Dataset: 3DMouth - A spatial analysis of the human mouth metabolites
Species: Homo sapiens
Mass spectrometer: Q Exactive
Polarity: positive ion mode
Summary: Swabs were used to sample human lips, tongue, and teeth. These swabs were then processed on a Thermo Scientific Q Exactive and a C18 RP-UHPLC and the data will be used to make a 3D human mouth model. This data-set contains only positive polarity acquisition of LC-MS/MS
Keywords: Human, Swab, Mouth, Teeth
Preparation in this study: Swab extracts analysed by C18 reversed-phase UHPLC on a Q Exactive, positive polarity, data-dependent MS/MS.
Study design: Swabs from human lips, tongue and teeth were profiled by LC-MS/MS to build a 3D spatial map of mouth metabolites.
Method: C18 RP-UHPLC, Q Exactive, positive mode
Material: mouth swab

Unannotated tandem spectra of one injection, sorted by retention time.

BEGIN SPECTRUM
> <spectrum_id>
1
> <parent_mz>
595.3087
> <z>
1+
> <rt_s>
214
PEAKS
595.3092 <10000>
123.0918 <81>
END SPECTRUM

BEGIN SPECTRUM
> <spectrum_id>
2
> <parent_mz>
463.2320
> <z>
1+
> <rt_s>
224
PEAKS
463.2302 <10000>
349.1382 <77>
305.1527 <72>
297.1351 <95>
273.1016 <90>
271.1558 <169>
268.0834 <284>
219.0764 <91>
167.0815 <148>
155.0724 <92>
149.0709 <413>
124.0954 <94>
123.0918 <1299>
106.0654 <73>
END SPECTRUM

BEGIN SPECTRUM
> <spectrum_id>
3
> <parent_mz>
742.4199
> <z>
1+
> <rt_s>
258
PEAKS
742.4208 <2922>
697.3624 <872>
477.2324 <984>
433.2063 <1089>
389.1798 <1400>
261.1328 <1549>
217.1067 <3071>
173.0807 <3999>
156.0734 <1517>
155.0701 <10000>
137.0596 <787>
133.0859 <1392>
111.0442 <1758>
89.0602 <2795>
END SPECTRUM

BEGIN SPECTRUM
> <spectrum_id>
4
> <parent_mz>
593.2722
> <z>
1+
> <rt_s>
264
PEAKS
445.1972 <920>
433.2064 <2080>
323.1136 <1046>
315.1435 <1086>
297.1343 <1214>
271.1551 <1587>
217.1068 <3362>
173.0807 <2747>
155.0702 <9526>
149.0709 <5044>
123.0918 <10000>
111.0443 <1827>
101.0601 <1721>
99.0444 <7461>
END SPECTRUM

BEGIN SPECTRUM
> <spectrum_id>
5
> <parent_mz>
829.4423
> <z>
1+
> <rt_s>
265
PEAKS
477.2325 <530>
433.2063 <670>
389.1800 <805>
261.1330 <1445>
217.1068 <2534>
199.0962 <573>
173.0807 <3650>
156.0734 <786>
155.0701 <10000>
137.0596 <829>
133.0859 <1390>
111.0443 <1689>
89.0602 <2988>
83.0496 <687>
END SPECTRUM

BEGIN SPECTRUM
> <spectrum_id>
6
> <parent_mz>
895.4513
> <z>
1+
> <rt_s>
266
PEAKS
895.4500 <10000>
219.0803 <54>
173.0832 <63>
155.0701 <156>
129.1037 <52>
89.0604 <78>
END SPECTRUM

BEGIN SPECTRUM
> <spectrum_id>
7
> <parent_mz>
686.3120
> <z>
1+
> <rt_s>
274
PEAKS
670.2888 <1135>
669.2856 <2593>
477.2319 <905>
435.1749 <947>
433.2065 <1304>
389.1800 <2399>
281.1126 <1058>
261.1329 <1804>
219.0761 <6924>
217.1068 <4902>
173.0807 <4209>
156.0735 <931>
155.0701 <10000>
111.0443 <1683>
END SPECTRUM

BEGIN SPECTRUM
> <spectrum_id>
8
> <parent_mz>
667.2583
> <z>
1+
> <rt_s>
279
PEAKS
667.2582 <10000>
519.1913 <231>
493.2140 <251>
433.2059 <241>
389.1805 <391>
261.1331 <264>
225.0425 <312>
219.0763 <1230>
217.1069 <961>
200.2372 <253>
173.0808 <761>
155.0702 <2069>
111.0444 <395>
103.0757 <351>
END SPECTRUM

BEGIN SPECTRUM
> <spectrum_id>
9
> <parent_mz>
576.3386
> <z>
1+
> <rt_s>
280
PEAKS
442.2160 <559>
441.2130 <1765>
360.1379 <1115>
359.1346 <4658>
315.1449 <489>
219.0762 <520>
168.0850 <848>
167.0815 <10000>
155.0703 <486>
149.0709 <2805>
123.0918 <1877>
103.0757 <581>
89.0602 <442>
83.0861 <622>
END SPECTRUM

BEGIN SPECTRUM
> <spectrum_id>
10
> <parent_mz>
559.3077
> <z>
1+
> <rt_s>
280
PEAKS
442.2159 <252>
441.2129 <776>
414.2130 <262>
360.1375 <851>
359.1346 <3987>
315.1446 <476>
297.1343 <632>
249.1601 <200>
168.0850 <933>
167.0814 <10000>
155.0701 <215>
149.0709 <1898>
123.0918 <1460>
83.0861 <628>
END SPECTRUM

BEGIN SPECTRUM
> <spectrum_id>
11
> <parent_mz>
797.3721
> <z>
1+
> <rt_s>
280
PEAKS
797.3691 <1635>
475.2065 <765>
433.2065 <766>
303.1334 <1119>
259.1075 <4219>
231.1126 <1077>
217.1069 <2480>
213.1022 <640>
193.0972 <1638>
173.0808 <2861>
156.0736 <1075>
155.0702 <10000>
149.0709 <755>
111.0443 <1829>
END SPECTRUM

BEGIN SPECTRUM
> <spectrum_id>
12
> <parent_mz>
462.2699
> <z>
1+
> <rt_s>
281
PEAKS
462.2700 <2878>
418.2230 <951>
417.2115 <8701>
389.1877 <779>
345.1542 <2098>
217.1070 <4189>
173.0807 <6860>
156.0759 <1096>
155.0702 <10000>
129.0549 <1488>
111.0443 <4006>
103.0769 <776>
101.0611 <734>
83.0498 <1401>
END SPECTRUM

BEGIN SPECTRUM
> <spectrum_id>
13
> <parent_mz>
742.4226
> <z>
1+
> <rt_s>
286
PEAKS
433.2073 <859>
373.1853 <894>
261.1331 <1527>
227.1280 <958>
219.0763 <878>
217.1069 <3691>
173.0808 <7842>
156.0736 <989>
155.0702 <10000>
133.0860 <1715>
129.0547 <1664>
111.0443 <3076>
101.0600 <1412>
89.0602 <2917>
END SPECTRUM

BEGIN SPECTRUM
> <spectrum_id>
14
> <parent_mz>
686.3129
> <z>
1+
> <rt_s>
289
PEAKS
669.2861 <2070>
435.1752 <995>
433.2065 <1263>
389.1802 <2568>
325.1390 <1075>
281.1128 <1400>
261.1329 <2028>
220.0795 <948>
219.0762 <7417>
217.1069 <5112>
173.0808 <4260>
156.0735 <916>
155.0701 <10000>
111.0443 <1812>
END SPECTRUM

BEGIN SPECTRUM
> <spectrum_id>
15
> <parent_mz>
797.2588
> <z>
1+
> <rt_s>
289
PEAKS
577.2166 <422>
472.1572 <605>
471.1534 <2203>
362.1201 <1654>
361.1166 <10000>
317.0902 <674>
291.0751 <506>
273.0642 <1979>
255.0533 <499>
252.0833 <797>
251.0799 <7827>
217.1070 <345>
163.0277 <851>
155.0702 <823>
END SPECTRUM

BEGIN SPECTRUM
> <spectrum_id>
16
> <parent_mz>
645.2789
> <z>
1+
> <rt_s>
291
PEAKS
365.1707 <277>
361.1163 <426>
345.1324 <457>
344.1301 <10000>
322.1167 <918>
273.0641 <602>
251.0799 <1074>
236.0802 <324>
219.0761 <452>
217.1069 <500>
173.0809 <367>
155.0702 <3196>
149.0709 <347>
111.0443 <444>
END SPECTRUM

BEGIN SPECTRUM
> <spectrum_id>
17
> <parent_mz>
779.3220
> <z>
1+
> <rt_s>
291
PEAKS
779.3197 <1896>
219.0756 <223>
217.1079 <215>
155.0701 <453>
132.1019 <514>
131.1627 <1367>
130.1591 <10000>
END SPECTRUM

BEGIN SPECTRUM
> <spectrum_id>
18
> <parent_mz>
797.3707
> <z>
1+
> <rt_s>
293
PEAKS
797.3688 <1055>
303.1335 <1544>
260.1107 <928>
259.1075 <5254>
231.1125 <1736>
217.1069 <2140>
213.1018 <946>
193.0970 <1561>
175.0501 <793>
173.0807 <2415>
156.0735 <864>
155.0701 <10000>
149.0709 <970>
111.0443 <2365>
END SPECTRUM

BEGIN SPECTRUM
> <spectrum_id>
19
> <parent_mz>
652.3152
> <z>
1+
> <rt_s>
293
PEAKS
652.3145 <1174>
607.2855 <563>
219.1120 <1062>
218.1102 <1633>
217.1068 <2445>
174.0840 <1101>
173.0807 <2201>
157.0751 <2007>
156.0735 <4736>
155.0701 <10000>
127.0754 <598>
112.0476 <715>
111.0443 <2048>
83.0497 <994>
END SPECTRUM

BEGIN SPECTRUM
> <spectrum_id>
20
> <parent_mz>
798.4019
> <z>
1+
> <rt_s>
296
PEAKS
781.3835 <948>
433.2064 <672>
303.1335 <560>
261.1332 <679>
259.1074 <1942>
231.1125 <621>
217.1068 <2615>
193.0970 <605>
173.0807 <3171>
156.0735 <1108>
155.0701 <10000>
129.0546 <574>
111.0443 <1902>
83.0497 <687>
END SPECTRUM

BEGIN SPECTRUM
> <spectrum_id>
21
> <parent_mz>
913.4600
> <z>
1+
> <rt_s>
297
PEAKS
433.2061 <625>
389.1801 <609>
261.1328 <1017>
217.1068 <2766>
199.0962 <515>
173.0807 <3489>
156.0735 <811>
155.0701 <10000>
137.0596 <603>
133.0859 <713>
129.0546 <509>
111.0442 <1622>
89.0601 <1462>
83.0496 <677>
END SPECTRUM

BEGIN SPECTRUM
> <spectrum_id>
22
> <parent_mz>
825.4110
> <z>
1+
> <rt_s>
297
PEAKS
433.2064 <540>
389.1801 <547>
261.1329 <715>
217.1068 <2659>
199.0963 <398>
173.0807 <3423>
156.0735 <867>
155.0701 <10000>
137.0596 <470>
129.0546 <505>
127.0754 <510>
111.0442 <1678>
89.0602 <968>
83.0497 <798>
END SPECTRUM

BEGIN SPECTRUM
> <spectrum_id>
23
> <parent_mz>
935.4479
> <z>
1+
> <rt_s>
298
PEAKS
935.4448 <10000>
719.3571 <52>
503.2547 <54>
173.0829 <59>
155.0701 <177>
END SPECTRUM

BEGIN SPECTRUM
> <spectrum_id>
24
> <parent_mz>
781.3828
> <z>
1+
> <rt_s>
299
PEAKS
433.2063 <580>
389.1803 <591>
261.1331 <652>
217.1069 <2893>
199.0964 <357>
173.0808 <3313>
156.0736 <897>
155.0702 <10000>
137.0597 <382>
129.0547 <586>
127.0755 <450>
111.0443 <1609>
89.0602 <749>
83.0497 <708>
END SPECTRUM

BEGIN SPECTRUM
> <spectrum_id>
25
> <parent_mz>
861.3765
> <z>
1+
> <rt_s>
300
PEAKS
433.2062 <1886>
365.1703 <2849>
323.1133 <958>
259.1074 <3806>
219.0762 <4421>
217.1068 <4067>
213.1022 <1039>
193.0970 <3130>
175.0865 <1020>
173.0808 <3196>
156.0757 <924>
155.0701 <10000>
149.0709 <3865>
111.0443 <2302>
END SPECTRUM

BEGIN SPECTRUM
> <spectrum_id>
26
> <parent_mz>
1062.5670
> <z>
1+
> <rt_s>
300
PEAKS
433.2064 <720>
389.1801 <617>
261.1328 <1285>
217.1068 <2820>
199.0963 <757>
173.0807 <3655>
156.0735 <790>
155.0701 <10000>
137.0596 <823>
133.0859 <1019>
129.0547 <560>
111.0442 <1602>
89.0602 <2008>
83.0496 <626>
END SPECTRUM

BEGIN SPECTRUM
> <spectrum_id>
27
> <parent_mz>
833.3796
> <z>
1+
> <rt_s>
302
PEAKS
833.3779 <1945>
433.2064 <1130>
389.1802 <762>
229.1067 <1406>
217.1068 <3604>
175.0751 <475>
173.0807 <4192>
156.0735 <869>
155.0701 <10000>
147.0651 <603>
129.0546 <1792>
111.0443 <4250>
101.0600 <594>
83.0496 <952>
END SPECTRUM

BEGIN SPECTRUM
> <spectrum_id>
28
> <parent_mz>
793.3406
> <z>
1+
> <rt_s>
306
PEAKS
365.1706 <3113>
323.1136 <1918>
297.1341 <2278>
259.1075 <3848>
255.1335 <1770>
233.1282 <1312>
219.0764 <3647>
217.1069 <3369>
193.0971 <3445>
173.0807 <1920>
155.0702 <5093>
149.0709 <10000>
123.0918 <5161>
111.0443 <1531>
END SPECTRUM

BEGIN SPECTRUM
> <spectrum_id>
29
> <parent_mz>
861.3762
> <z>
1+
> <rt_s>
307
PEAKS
861.3758 <888>
433.2065 <1292>
365.1702 <3069>
303.1333 <806>
259.1074 <2947>
241.0967 <874>
219.0762 <4331>
217.1069 <3323>
193.0970 <2881>
175.0866 <845>
173.0808 <2546>
155.0701 <10000>
149.0709 <3474>
111.0443 <2341>
END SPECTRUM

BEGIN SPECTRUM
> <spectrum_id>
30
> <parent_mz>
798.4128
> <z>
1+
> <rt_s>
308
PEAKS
694.3344 <681>
693.3326 <1562>
649.3061 <983>
477.2329 <499>
433.2068 <1643>
389.1801 <698>
261.1331 <1287>
217.1069 <2800>
173.0808 <3032>
156.0735 <933>
155.0702 <10000>
137.0599 <539>
129.0547 <488>
111.0443 <1371>
END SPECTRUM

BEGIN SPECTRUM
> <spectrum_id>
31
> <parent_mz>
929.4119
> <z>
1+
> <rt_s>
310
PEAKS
433.2065 <1157>
389.1802 <533>
281.1128 <465>
263.1024 <454>
261.1329 <687>
220.0795 <460>
219.0762 <4114>
217.1069 <3350>
173.0808 <2893>
156.0735 <792>
155.0701 <10000>
129.0547 <482>
111.0443 <1898>
83.0496 <693>
END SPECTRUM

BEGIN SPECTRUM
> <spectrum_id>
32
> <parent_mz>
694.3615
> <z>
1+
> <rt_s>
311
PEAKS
694.3560 <792>
650.3091 <699>
649.3059 <2202>
433.2065 <458>
389.1797 <458>
261.1332 <631>
218.1107 <569>
217.1069 <2952>
173.0808 <2764>
156.0736 <1459>
155.0702 <10000>
129.0547 <641>
111.0443 <1748>
83.0497 <693>
END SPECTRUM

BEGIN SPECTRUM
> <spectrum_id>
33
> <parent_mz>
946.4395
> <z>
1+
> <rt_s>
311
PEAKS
929.4116 <604>
649.3058 <858>
435.1738 <526>
433.2063 <1860>
389.1801 <692>
281.1127 <756>
261.1329 <865>
219.0762 <4424>
217.1068 <3989>
173.0807 <3096>
156.0734 <825>
155.0701 <10000>
111.0442 <1725>
83.0496 <562>
END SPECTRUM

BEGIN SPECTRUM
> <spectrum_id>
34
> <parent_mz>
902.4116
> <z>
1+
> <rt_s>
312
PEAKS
886.3891 <702>
885.3845 <1204>
605.2801 <912>
435.1747 <692>
433.2063 <1427>
389.1803 <1421>
281.1126 <723>
261.1328 <1188>
219.0763 <4927>
217.1068 <4146>
173.0807 <3640>
156.0734 <903>
155.0701 <10000>
111.0443 <1624>
END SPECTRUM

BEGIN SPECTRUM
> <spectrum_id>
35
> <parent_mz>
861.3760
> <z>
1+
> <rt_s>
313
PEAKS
433.2063 <1842>
365.1702 <3035>
323.1135 <1116>
261.1331 <817>
259.1074 <3772>
219.0762 <4348>
217.1068 <3992>
213.1019 <965>
193.0970 <3044>
175.0867 <895>
173.0808 <3008>
155.0701 <10000>
149.0709 <3833>
111.0443 <2605>
END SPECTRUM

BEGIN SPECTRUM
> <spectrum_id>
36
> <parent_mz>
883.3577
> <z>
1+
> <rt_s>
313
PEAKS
883.3572 <10000>
709.3126 <215>
605.2804 <238>
435.1765 <192>
433.2063 <544>
389.1801 <448>
281.1127 <185>
261.1334 <290>
219.0763 <1354>
217.1069 <1217>
173.0809 <1077>
155.0702 <3069>
129.0548 <181>
111.0443 <512>
END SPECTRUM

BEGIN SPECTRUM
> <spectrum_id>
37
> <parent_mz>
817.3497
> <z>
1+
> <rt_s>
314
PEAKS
389.1801 <1270>
365.1703 <1439>
321.1443 <911>
261.1331 <1050>
259.1075 <2323>
219.0762 <5322>
217.1069 <3062>
193.0971 <3362>
175.0865 <1131>
173.0808 <3201>
156.0734 <926>
155.0702 <10000>
149.0709 <2717>
111.0443 <2004>
END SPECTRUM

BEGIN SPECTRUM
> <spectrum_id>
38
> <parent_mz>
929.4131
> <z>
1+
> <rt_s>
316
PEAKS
649.3049 <842>
433.2068 <1809>
389.1804 <586>
281.1128 <523>
261.1330 <914>
219.0763 <3379>
217.1069 <3713>
173.0808 <2815>
156.0736 <691>
155.0702 <10000>
129.0547 <485>
127.0756 <470>
111.0443 <1571>
83.0505 <605>
END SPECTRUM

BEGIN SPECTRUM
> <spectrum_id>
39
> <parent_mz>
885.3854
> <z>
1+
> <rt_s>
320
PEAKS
605.2800 <573>
435.1748 <638>
433.2065 <1088>
389.1802 <1279>
325.1390 <647>
281.1127 <561>
261.1330 <1064>
219.0762 <4419>
217.1069 <3657>
173.0808 <3560>
156.0735 <825>
155.0702 <10000>
111.0443 <1573>
83.0497 <630>
END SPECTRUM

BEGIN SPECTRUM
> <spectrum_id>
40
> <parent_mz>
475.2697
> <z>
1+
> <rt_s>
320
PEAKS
475.2697 <811>
419.2076 <356>
297.1347 <297>
271.1436 <596>
219.0762 <267>
173.0808 <293>
155.0701 <1136>
149.0709 <1583>
124.0952 <792>
123.0917 <10000>
123.0807 <1709>
111.0443 <274>
108.0685 <546>
106.0654 <349>
END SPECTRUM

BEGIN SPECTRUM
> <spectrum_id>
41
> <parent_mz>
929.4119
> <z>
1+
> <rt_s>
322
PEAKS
649.3061 <909>
435.1740 <654>
433.2064 <2123>
389.1801 <676>
325.1389 <775>
281.1128 <855>
261.1330 <1006>
220.0795 <586>
219.0762 <4844>
217.1069 <4197>
173.0808 <3105>
156.0735 <843>
155.0701 <10000>
111.0443 <1936>
END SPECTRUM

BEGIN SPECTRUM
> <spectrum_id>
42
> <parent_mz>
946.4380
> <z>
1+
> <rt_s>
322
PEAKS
649.3057 <1013>
435.1731 <607>
433.2064 <2208>
389.1801 <662>
325.1389 <710>
281.1126 <901>
261.1329 <941>
220.0795 <536>
219.0761 <4790>
217.1068 <4158>
173.0807 <3035>
156.0735 <793>
155.0701 <10000>
111.0442 <1821>
END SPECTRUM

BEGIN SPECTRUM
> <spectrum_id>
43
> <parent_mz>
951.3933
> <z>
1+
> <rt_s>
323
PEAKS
951.3935 <10000>
908.4002 <114>
907.3998 <220>
777.3520 <111>
759.3552 <83>
717.2975 <58>
543.2512 <69>
485.1961 <59>
473.2068 <76>
219.0794 <70>
155.0723 <166>
END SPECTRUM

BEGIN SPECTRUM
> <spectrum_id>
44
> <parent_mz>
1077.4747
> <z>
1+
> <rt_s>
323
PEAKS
433.2061 <1140>
365.1702 <1935>
259.1074 <3079>
219.0762 <3584>
217.1068 <3381>
213.1019 <854>
193.0970 <2561>
175.0867 <842>
175.0502 <708>
173.0807 <2847>
156.0735 <763>
155.0701 <10000>
149.0708 <2939>
111.0443 <2141>
END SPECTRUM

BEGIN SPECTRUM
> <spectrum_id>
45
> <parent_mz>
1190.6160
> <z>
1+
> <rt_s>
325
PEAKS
433.2063 <647>
389.1801 <605>
261.1329 <880>
217.1068 <2473>
199.0963 <581>
173.0807 <3247>
156.0735 <736>
155.0701 <10000>
137.0596 <648>
133.0859 <576>
129.0546 <552>
111.0443 <1603>
89.0602 <1174>
83.0496 <692>
END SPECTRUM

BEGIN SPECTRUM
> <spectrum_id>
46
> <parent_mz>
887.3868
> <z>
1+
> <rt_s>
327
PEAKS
887.3875 <10000>
155.0705 <114>
END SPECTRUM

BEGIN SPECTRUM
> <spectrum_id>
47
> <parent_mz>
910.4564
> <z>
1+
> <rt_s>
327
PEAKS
910.4496 <383>
866.4079 <419>
865.4051 <1354>
433.2067 <731>
389.1804 <581>
261.1329 <457>
218.1103 <312>
217.1069 <2460>
173.0808 <2411>
156.0736 <1042>
155.0702 <10000>
127.0754 <424>
111.0443 <1508>
83.0497 <612>
END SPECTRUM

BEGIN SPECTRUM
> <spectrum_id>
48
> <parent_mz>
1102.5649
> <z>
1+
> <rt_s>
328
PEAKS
433.2063 <645>
389.1800 <573>
261.1329 <802>
217.1068 <2522>
199.0963 <488>
173.0807 <3271>
156.0735 <810>
155.0701 <10000>
137.0596 <552>
129.0546 <520>
127.0754 <442>
111.0442 <1561>
89.0601 <814>
83.0496 <661>
END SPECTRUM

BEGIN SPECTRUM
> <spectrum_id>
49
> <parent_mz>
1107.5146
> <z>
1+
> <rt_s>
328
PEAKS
1107.5183 <10000>
242.2878 <287>
217.1102 <126>
200.2370 <180>
173.0811 <202>
156.0756 <100>
155.0703 <393>
111.0456 <105>
END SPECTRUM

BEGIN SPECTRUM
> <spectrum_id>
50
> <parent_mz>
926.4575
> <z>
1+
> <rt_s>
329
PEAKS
910.4340 <497>
909.4313 <940>
865.4048 <587>
433.2063 <683>
389.1801 <511>
261.1328 <483>
217.1067 <2399>
173.0806 <2510>
156.0734 <894>
155.0701 <10000>
129.0546 <389>
127.0754 <415>
111.0442 <1423>
83.0496 <592>
END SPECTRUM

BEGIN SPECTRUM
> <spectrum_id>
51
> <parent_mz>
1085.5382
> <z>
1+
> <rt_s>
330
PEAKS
433.2063 <795>
389.1802 <714>
261.1329 <720>
217.1068 <2747>
199.0962 <433>
173.0807 <3081>
156.0734 <848>
155.0701 <10000>
137.0596 <465>
129.0546 <611>
127.0753 <444>
111.0442 <1746>
89.0601 <828>
83.0496 <767>
END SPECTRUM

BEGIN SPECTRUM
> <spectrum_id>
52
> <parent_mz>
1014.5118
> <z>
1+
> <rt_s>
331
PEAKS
997.4822 <476>
433.2069 <563>
389.1803 <621>
261.1330 <558>
217.1069 <2627>
199.0964 <404>
173.0808 <3235>
156.0736 <904>
155.0702 <10000>
129.0546 <555>
127.0754 <512>
111.0443 <1461>
89.0602 <583>
83.0497 <676>
END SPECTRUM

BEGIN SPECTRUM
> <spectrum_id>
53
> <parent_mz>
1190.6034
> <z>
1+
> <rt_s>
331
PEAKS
865.4049 <1199>
433.2066 <831>
389.1797 <583>
271.1437 <560>
261.1329 <643>
217.1068 <2622>
173.0807 <2979>
156.0734 <522>
155.0702 <10000>
129.0547 <553>
123.0805 <1193>
111.0443 <1486>
89.0602 <713>
83.0496 <651>
END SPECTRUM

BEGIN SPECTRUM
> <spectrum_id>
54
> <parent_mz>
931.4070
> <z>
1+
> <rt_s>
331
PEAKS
931.4136 <10000>
433.2117 <58>
261.1376 <102>
219.0766 <202>
218.1132 <57>
217.1104 <342>
174.0854 <54>
173.0810 <330>
156.0759 <160>
155.0703 <957>
129.0557 <86>
111.0443 <186>
83.0503 <92>
END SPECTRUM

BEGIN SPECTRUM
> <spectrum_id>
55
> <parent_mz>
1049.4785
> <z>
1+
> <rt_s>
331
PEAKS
1049.4781 <463>
433.2064 <930>
389.1800 <658>
229.1069 <1041>
217.1068 <2991>
175.0752 <418>
173.0807 <3396>
156.0736 <787>
155.0702 <10000>
129.0547 <1385>
127.0755 <406>
111.0443 <3596>
101.0601 <460>
83.0497 <1002>
END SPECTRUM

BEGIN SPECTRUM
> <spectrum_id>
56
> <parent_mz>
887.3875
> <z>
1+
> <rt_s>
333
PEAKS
887.3874 <10000>
155.0702 <81>
END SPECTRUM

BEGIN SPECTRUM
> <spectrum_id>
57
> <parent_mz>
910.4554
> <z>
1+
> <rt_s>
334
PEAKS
910.4512 <410>
866.4088 <521>
865.4052 <1505>
433.2065 <814>
389.1801 <583>
261.1330 <508>
217.1068 <2477>
173.0807 <2495>
156.0736 <1230>
155.0702 <10000>
129.0547 <498>
127.0754 <407>
111.0443 <1534>
83.0497 <637>
END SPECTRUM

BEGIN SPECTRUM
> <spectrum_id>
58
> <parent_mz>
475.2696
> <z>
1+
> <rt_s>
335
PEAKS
475.2693 <387>
327.2063 <211>
271.1437 <828>
155.0701 <273>
149.0709 <1345>
124.0952 <763>
123.0917 <10000>
123.0810 <1445>
108.0685 <547>
106.0654 <373>
END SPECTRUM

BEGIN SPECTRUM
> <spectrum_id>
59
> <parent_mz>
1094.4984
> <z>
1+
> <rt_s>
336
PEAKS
1077.4741 <763>
433.2062 <1133>
365.1702 <2208>
303.1336 <903>
261.1330 <746>
259.1074 <3577>
219.0762 <3691>
217.1068 <3542>
193.0970 <2515>
173.0807 <2656>
156.0735 <779>
155.0701 <10000>
149.0708 <3110>
111.0443 <1946>
END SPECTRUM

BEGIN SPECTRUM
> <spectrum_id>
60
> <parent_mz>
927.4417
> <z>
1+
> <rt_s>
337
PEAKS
649.3057 <472>
433.2067 <1431>
389.1804 <848>
261.1331 <864>
219.0764 <552>
217.1068 <3101>
199.0961 <491>
173.0808 <3135>
156.0758 <854>
155.0702 <10000>
129.0547 <727>
127.0755 <419>
111.0443 <1715>
83.0497 <578>
END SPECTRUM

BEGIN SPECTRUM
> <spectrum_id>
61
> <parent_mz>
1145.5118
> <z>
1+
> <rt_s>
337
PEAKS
649.3057 <552>
433.2062 <1205>
389.1797 <637>
261.1328 <702>
220.0796 <407>
219.0761 <3540>
217.1068 <3162>
173.0807 <2744>
156.0734 <825>
155.0701 <10000>
129.0546 <551>
127.0754 <445>
111.0443 <1621>
83.0496 <665>
END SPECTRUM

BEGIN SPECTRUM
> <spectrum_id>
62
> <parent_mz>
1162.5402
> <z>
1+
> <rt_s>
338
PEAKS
649.3053 <609>
433.2065 <1331>
389.1805 <637>
325.1389 <409>
281.1129 <453>
261.1328 <661>
219.0762 <3687>
217.1068 <3291>
173.0807 <2708>
156.0734 <726>
155.0701 <10000>
129.0546 <533>
111.0442 <1693>
83.0497 <606>
END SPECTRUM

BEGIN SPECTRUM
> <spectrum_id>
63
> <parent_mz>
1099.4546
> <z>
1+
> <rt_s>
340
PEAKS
1099.4567 <10000>
925.4336 <250>
649.3188 <252>
605.2938 <271>
433.2068 <539>
389.1800 <586>
261.1335 <363>
219.0764 <1681>
217.1069 <1730>
173.0809 <1505>
155.0702 <4998>
129.0562 <322>
111.0443 <888>
83.0498 <364>
END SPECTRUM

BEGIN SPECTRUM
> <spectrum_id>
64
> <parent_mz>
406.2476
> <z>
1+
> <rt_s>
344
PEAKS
390.1834 <690>
389.1803 <2324>
346.1939 <1058>
345.1904 <4443>
217.1068 <1294>
173.0807 <1169>
156.0734 <1124>
155.0701 <10000>
130.0944 <375>
129.0910 <5078>
127.0755 <482>
111.0443 <668>
85.0653 <403>
83.0497 <494>
END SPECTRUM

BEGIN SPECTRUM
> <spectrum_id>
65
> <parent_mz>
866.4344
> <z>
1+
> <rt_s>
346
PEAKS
850.4133 <766>
849.4103 <1404>
433.2063 <598>
389.1800 <956>
227.1275 <419>
217.1068 <3020>
173.0807 <4265>
156.0735 <1010>
155.0701 <10000>
129.0546 <800>
127.0754 <399>
111.0442 <2264>
101.0600 <398>
83.0496 <658>
END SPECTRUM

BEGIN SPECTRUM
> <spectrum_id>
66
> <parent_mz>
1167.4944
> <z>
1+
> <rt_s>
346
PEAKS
1167.4928 <10000>
1123.5270 <159>
594.2465 <62>
475.2139 <128>
220.0815 <59>
219.0763 <266>
217.1107 <115>
173.0832 <165>
156.0760 <140>
155.0724 <613>
111.0455 <151>
END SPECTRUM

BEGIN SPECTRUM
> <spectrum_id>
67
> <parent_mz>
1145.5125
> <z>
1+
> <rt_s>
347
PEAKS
649.3059 <571>
433.2063 <1340>
389.1800 <578>
325.1389 <580>
281.1127 <506>
261.1329 <714>
219.0761 <3870>
217.1068 <3269>
173.0807 <2737>
156.0734 <805>
155.0701 <10000>
129.0546 <441>
111.0442 <1801>
83.0496 <654>
END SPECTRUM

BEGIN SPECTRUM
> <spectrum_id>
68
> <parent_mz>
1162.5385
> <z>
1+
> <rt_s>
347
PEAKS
649.3057 <744>
435.1746 <509>
433.2063 <1460>
389.1801 <601>
325.1389 <611>
281.1126 <585>
261.1329 <823>
219.0761 <4014>
217.1068 <3511>
173.0807 <2703>
156.0734 <822>
155.0701 <10000>
111.0442 <1656>
83.0496 <608>
END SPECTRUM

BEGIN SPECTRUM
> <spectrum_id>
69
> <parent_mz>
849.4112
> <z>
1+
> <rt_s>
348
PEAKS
849.4105 <571>
433.2061 <469>
389.1801 <953>
227.1276 <463>
217.1068 <2646>
174.0841 <398>
173.0807 <4355>
156.0735 <820>
155.0701 <10000>
129.0546 <886>
127.0754 <493>
111.0443 <2700>
101.0600 <511>
83.0497 <876>
END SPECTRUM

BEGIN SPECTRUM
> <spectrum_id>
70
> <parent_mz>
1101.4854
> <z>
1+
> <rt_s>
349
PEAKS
605.2797 <457>
433.2065 <1054>
389.1801 <934>
325.1390 <583>
281.1129 <498>
261.1330 <751>
219.0762 <3572>
217.1069 <3230>
173.0807 <2922>
156.0734 <869>
155.0701 <10000>
129.0546 <499>
111.0443 <1655>
83.0497 <667>
END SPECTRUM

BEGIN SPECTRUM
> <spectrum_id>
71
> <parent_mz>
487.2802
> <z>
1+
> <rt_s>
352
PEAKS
412.2306 <1650>
411.2274 <4966>
355.1648 <338>
333.1438 <253>
316.1367 <576>
315.1335 <2402>
297.1230 <1105>
233.0918 <296>
194.0642 <476>
193.0607 <4109>
175.0501 <1228>
124.0838 <992>
123.0806 <10000>
117.0912 <275>
END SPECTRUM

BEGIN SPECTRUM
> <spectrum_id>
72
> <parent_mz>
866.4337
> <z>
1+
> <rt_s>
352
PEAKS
850.4135 <607>
849.4101 <1135>
433.2065 <576>
389.1801 <803>
217.1068 <2742>
174.0841 <377>
173.0807 <3694>
156.0735 <1008>
155.0701 <10000>
129.0547 <777>
127.0754 <424>
111.0443 <2130>
101.0601 <458>
83.0497 <670>
END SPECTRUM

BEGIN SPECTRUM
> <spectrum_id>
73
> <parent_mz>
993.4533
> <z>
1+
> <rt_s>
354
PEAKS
605.2801 <395>
433.2063 <456>
389.1800 <1246>
345.1538 <407>
217.1068 <2896>
199.0963 <308>
174.0840 <364>
173.0807 <4265>
156.0735 <856>
155.0701 <10000>
129.0546 <565>
127.0754 <461>
111.0442 <1680>
83.0496 <695>
END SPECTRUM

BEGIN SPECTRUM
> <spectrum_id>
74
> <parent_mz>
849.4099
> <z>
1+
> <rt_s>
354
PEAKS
849.4129 <898>
433.2062 <736>
389.1801 <1345>
345.1543 <411>
227.1275 <484>
217.1068 <3176>
173.0807 <4473>
156.0734 <722>
155.0701 <10000>
129.0547 <1101>
127.0754 <448>
111.0443 <2206>
101.0601 <474>
83.0496 <769>
END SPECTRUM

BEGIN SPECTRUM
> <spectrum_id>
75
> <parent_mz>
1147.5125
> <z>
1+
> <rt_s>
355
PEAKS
1147.5127 <10000>
434.2114 <274>
261.1349 <193>
219.0765 <1025>
218.1125 <164>
217.1073 <1130>
199.1000 <166>
173.0832 <1307>
157.0772 <190>
156.0759 <591>
155.0702 <4058>
129.0557 <392>
111.0446 <753>
83.0501 <173>
END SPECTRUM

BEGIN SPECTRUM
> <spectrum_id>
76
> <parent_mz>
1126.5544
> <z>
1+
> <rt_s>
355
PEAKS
1081.5056 <332>
433.2065 <529>
389.1800 <474>
261.1329 <393>
217.1068 <2206>
199.0963 <323>
174.0840 <259>
173.0807 <2338>
156.0735 <1028>
155.0701 <10000>
129.0547 <441>
127.0754 <455>
111.0443 <1512>
83.0497 <706>
END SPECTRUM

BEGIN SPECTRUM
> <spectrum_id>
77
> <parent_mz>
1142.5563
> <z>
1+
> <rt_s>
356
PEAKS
1125.5308 <282>
649.3052 <228>
433.2063 <647>
389.1804 <491>
261.1330 <499>
217.1069 <2207>
199.0964 <322>
173.0807 <2460>
156.0735 <854>
155.0702 <10000>
129.0547 <494>
127.0754 <421>
111.0443 <1467>
83.0497 <626>
END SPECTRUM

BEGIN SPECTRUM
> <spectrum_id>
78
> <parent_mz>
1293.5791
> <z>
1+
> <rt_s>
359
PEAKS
433.2061 <1143>
365.1700 <1638>
303.1330 <760>
261.1330 <696>
259.1075 <3279>
231.1124 <740>
219.0762 <3035>
217.1069 <3291>
193.0971 <2225>
175.0869 <748>
173.0808 <2698>
155.0701 <10000>
149.0708 <2744>
111.0443 <2294>
END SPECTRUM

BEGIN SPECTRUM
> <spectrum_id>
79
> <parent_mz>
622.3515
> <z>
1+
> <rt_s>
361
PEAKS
605.2800 <1177>
237.0791 <737>
225.0428 <858>
221.0656 <789>
217.1069 <1698>
195.0503 <2747>
183.0504 <792>
173.0808 <1537>
169.0346 <633>
155.0702 <3889>
147.1015 <2673>
111.0443 <812>
103.0757 <10000>
89.0602 <757>
END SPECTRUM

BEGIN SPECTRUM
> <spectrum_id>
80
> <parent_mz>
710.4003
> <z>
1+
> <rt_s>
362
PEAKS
398.2151 <779>
397.2118 <2693>
341.2164 <1453>
237.0830 <741>
219.0762 <967>
217.1069 <1069>
173.0832 <1301>
155.0701 <3899>
147.1014 <2964>
147.0470 <828>
133.0859 <1633>
111.0442 <882>
103.0757 <10000>
89.0602 <2380>
END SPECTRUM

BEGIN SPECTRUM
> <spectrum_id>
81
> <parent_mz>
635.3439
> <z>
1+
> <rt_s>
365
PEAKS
560.2943 <1381>
559.2911 <2932>
475.2700 <1763>
445.1866 <972>
323.1134 <1285>
297.1228 <1511>
271.1437 <2971>
207.1126 <2898>
167.0814 <3743>
155.0701 <1898>
149.0709 <10000>
123.0916 <5498>
123.0805 <8608>
103.0757 <1580>
END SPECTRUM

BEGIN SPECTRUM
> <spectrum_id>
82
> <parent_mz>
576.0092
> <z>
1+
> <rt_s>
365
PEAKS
255.0894 <484>
237.0789 <1227>
225.0426 <566>
221.0658 <489>
195.0502 <1389>
183.0501 <745>
173.0806 <346>
155.0701 <948>
147.1015 <2444>
147.0471 <398>
133.0859 <343>
104.0790 <489>
103.0757 <10000>
89.0602 <576>
END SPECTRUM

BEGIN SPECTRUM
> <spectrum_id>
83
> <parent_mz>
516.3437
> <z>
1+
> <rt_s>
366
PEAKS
454.2771 <731>
453.2740 <1965>
372.1993 <1107>
371.1961 <3708>
333.1440 <1229>
316.1366 <1951>
315.1334 <9219>
194.0641 <961>
193.0606 <7783>
175.0501 <938>
124.0839 <998>
123.0805 <10000>
103.0756 <1483>
83.0860 <3066>
END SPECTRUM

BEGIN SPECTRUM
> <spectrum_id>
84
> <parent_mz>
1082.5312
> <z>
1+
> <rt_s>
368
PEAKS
1065.5087 <385>
433.2065 <491>
389.1801 <679>
217.1068 <2566>
199.0963 <318>
174.0842 <343>
173.0807 <3425>
156.0735 <905>
155.0701 <10000>
129.0547 <786>
127.0754 <414>
111.0443 <1948>
101.0600 <358>
83.0497 <737>
END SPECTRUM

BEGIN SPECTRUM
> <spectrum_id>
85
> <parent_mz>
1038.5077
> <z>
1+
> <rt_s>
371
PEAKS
1022.4858 <425>
1021.4838 <635>
433.2063 <513>
389.1800 <853>
345.1548 <400>
218.1103 <389>
217.1069 <2908>
173.0808 <4453>
156.0736 <947>
155.0702 <10000>
129.0547 <909>
111.0443 <2133>
101.0601 <443>
83.0497 <734>
END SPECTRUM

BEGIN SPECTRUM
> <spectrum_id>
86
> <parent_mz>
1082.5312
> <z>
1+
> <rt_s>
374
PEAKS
1066.5138 <323>
1065.5098 <456>
433.2065 <522>
389.1801 <635>
218.1103 <305>
217.1068 <2498>
173.0807 <3354>
156.0735 <952>
155.0701 <10000>
129.0546 <800>
127.0754 <435>
111.0443 <1960>
101.0601 <397>
83.0496 <740>
END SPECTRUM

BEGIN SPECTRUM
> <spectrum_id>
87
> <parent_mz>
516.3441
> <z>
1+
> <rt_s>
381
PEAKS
454.2778 <793>
453.2744 <1899>
372.1994 <984>
371.1963 <3464>
316.1368 <2068>
315.1335 <9238>
297.1232 <695>
194.0642 <1101>
193.0607 <10000>
175.0501 <995>
124.0839 <831>
123.0806 <8677>
103.0757 <742>
83.0861 <2122>
END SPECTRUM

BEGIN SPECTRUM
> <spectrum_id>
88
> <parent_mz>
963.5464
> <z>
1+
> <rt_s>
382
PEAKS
495.2724 <259>
494.2698 <3047>
493.2668 <10000>
394.1811 <1279>
393.1779 <5620>
350.1914 <324>
349.1882 <1526>
217.1068 <299>
173.0807 <339>
155.0701 <1305>
111.0442 <274>
END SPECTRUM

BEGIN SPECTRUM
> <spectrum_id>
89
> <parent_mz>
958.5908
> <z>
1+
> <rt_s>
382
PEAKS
454.2775 <1991>
453.2743 <6377>
372.1994 <1318>
371.1962 <5664>
316.1367 <1796>
315.1335 <10000>
297.1228 <781>
194.0641 <970>
193.0607 <10000>
175.0500 <751>
155.0701 <898>
123.0805 <7510>
103.0757 <612>
83.0861 <2103>
END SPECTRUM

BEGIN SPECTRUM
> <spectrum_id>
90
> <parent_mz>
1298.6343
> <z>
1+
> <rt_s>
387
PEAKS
433.2069 <527>
389.1805 <738>
345.1543 <272>
227.1277 <272>
217.1069 <2483>
199.0965 <300>
173.0808 <3271>
156.0736 <723>
155.0702 <10000>
129.0547 <788>
127.0754 <424>
111.0443 <1913>
101.0601 <339>
83.0497 <748>
END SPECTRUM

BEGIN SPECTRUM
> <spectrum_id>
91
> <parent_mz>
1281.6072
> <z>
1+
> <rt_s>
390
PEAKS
433.2064 <562>
389.1801 <645>
261.1328 <287>
227.1274 <331>
217.1068 <2441>
199.0962 <334>
173.0807 <3494>
156.0735 <705>
155.0701 <10000>
129.0546 <815>
127.0754 <417>
111.0443 <1973>
101.0600 <347>
83.0496 <766>
END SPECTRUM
